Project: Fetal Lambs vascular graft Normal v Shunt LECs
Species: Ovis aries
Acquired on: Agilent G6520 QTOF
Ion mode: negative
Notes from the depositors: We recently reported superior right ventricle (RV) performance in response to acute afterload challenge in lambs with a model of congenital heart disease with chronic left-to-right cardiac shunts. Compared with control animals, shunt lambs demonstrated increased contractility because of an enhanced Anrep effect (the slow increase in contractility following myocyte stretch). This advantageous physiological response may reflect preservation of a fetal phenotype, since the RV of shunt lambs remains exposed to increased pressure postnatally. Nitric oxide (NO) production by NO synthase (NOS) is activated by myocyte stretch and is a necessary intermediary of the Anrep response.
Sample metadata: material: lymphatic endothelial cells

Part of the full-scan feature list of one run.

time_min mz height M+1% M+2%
2.16 350.306 7.1e3 24 -
2.17 536.503 1.4e4 43 -
2.19 336.327 1.7e5 23 4
2.19 59.014 1.5e4 - -
2.19 445.186 1.1e4 26 9
2.19 221.013 7.0e3 - -
2.21 373.173 3.0e4 16 -
2.21 329.174 9.1e3 - -
2.21 198.074 7.1e3 - -
2.22 318.113 1.4e4 - -
2.22 473.215 6.4e3 31 -
2.24 458.186 8.0e3 - -
2.26 310.148 2.3e4 20 -
2.29 296.134 4.5e4 14 -
2.31 89.025 1.3e4 - -
2.32 116.072 7.9e5 6 1
2.32 130.087 3.7e5 7 1
2.32 255.132 3.4e4 - -
2.32 269.146 2.4e4 18 -
2.32 298.149 7.3e3 23 -
2.49 201.028 1.0e4 - -
2.51 248.972 6.1e3 - -
2.61 215.033 9.3e3 - -
2.62 956.975 1.0e4 - -
2.64 119.036 4.2e4 8 20
2.66 151.056 4.5e4 7 -
2.66 957.970 2.0e4 20 -
2.67 955.973 5.6e4 - -
2.67 982.992 5.6e4 21 4
2.67 996.011 1.3e4 - -
2.67 1015.985 6.3e3 28 13
2.71 788.525 6.4e3 53 -
2.72 748.529 2.7e4 43 -
2.72 750.541 1.6e4 43 16
2.72 746.514 1.2e4 - -
2.72 766.538 8.5e3 48 27
2.72 772.530 8.3e3 - -
2.74 722.512 1.9e4 45 17
2.77 269.147 2.7e4 15 -
2.79 240.969 8.4e3 - -
